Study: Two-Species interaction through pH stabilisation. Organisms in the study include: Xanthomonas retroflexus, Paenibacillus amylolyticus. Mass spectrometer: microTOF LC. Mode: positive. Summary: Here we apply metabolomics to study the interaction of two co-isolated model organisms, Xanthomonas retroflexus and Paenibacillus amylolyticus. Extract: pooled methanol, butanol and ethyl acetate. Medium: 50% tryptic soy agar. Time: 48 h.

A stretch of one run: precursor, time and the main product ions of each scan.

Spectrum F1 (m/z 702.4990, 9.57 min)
564.500 65
563.500 232
562.490 290
561.486 999
535.474 54
510.461 44
325.274 48
311.260 70
294.278 81
280.266 72
251.238 81
237.221 125
195.002 143
149.129 48
135.117 60
121.098 63
109.100 57

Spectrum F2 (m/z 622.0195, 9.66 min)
558.022 266
541.006 161
540.007 999
477.991 441
475.994 305
455.985 187
415.979 148
413.975 244
393.971 220
351.958 146
331.958 240
311.953 162
287.951 166

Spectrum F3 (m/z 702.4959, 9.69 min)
564.505 66
563.503 258
562.493 389
561.488 999
535.475 60
509.456 64
311.260 85
294.275 49
280.264 61
251.242 65
237.221 80
219.212 51
195.005 91
184.073 77
135.119 85
121.102 78

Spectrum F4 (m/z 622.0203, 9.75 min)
622.028 999
558.018 73
540.006 191
477.988 57
476.003 41
457.976 27
455.982 30
413.974 54
393.975 53
331.949 28
290.932 26
269.936 27

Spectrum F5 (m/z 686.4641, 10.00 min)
550.492 50
549.487 334
548.474 263
547.472 999
546.461 40
545.452 131
524.478 70
523.473 145
311.259 104
280.264 141
238.227 31
237.221 252
219.210 90
164.009 84
135.117 112
123.118 40
120.966 84
109.099 33
95.085 43

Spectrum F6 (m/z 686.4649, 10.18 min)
550.490 65
549.485 498
548.475 305
547.473 999
545.449 84
524.475 63
523.469 163
311.258 135
280.267 142
237.224 222
219.212 102
164.008 76
149.134 49
135.119 59
123.118 44
121.105 47
120.965 70
109.100 43
95.084 41

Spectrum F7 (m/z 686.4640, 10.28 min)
643.430 33
550.491 43
549.486 448
548.474 268
547.472 999
546.460 42
545.452 146
524.472 65
523.475 181
401.207 39
311.260 101
280.266 130
238.225 33
237.222 233
219.209 58
164.008 151
149.132 48
135.119 62
123.120 36
121.102 47
120.968 55
95.085 48

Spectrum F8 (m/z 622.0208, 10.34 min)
558.020 350
541.005 162
540.008 999
477.991 514
475.991 243
457.985 117
455.985 204
415.974 149
413.980 139
393.975 221
353.958 131
351.957 136
349.966 156
331.952 166
289.947 159
269.937 118

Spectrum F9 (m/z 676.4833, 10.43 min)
538.488 25
537.484 150
536.473 445
535.472 999
533.460 15
311.259 43
299.260 61
280.265 63
269.267 23
268.265 79
238.228 17
237.223 102
225.221 27
219.208 33
207.212 19
135.116 25
123.113 27
109.102 21
95.083 30

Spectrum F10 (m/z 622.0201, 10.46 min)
622.029 999
558.019 38
540.009 117
477.989 65
475.992 46
455.993 32
415.970 33
413.977 38
393.974 41
353.953 25
331.951 24
329.961 25
289.947 25
287.952 24

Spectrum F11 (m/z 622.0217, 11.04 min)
619.126 221
558.017 356
540.008 999
477.987 375
475.988 353
455.994 318
415.966 210
413.977 246
393.969 334
331.962 214

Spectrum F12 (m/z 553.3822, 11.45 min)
553.387 119
550.635 14
315.181 41
314.183 209
313.182 999
312.173 26
263.198 52

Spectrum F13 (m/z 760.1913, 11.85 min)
429.091 127
373.082 50
372.103 56
371.105 99
360.031 51
359.032 161
357.070 160
356.073 277
355.071 999
301.061 92
300.064 166
299.063 585
297.087 69
286.013 64
285.012 260
282.053 90
281.054 207
267.001 107
225.046 314
224.066 79
223.065 398
207.034 74

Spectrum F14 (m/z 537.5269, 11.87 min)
300.312 37
299.308 112
283.283 177
282.282 999
281.298 131

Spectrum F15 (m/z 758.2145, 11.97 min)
429.088 142
416.035 144
415.038 312
361.025 89
360.030 174
359.030 512
355.069 328
344.981 107
341.016 231
300.063 264
299.062 999
285.008 99
282.051 99
281.053 372
239.096 355
225.044 260
223.066 97
221.084 237
207.029 90
167.055 175
149.046 202
147.068 123

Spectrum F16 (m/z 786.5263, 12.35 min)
664.455 36
663.450 84
608.390 103
607.390 235
553.339 42
552.330 165
551.326 365
496.265 140
495.265 379
439.203 120
383.143 39
125.085 117
124.086 999
123.092 148

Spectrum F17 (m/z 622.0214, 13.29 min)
622.029 999
558.018 62
541.005 26
540.007 186
478.989 15
477.988 86
475.995 55
455.986 31
415.974 33
413.977 41
395.968 18
393.972 60
391.973 19
351.966 18
331.958 35
329.961 14
311.944 24
291.940 14
289.943 30
269.944 16
267.943 14
186.969 14

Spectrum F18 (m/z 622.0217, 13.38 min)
622.029 999
558.017 33
541.008 17
540.006 193
477.989 80
475.992 40
457.979 20
455.989 45
415.974 31
413.977 27
393.971 40
353.960 12
351.963 24
349.970 12
331.956 29
329.960 18
291.938 14
290.928 22
289.945 16
287.953 16
269.936 16
267.943 12
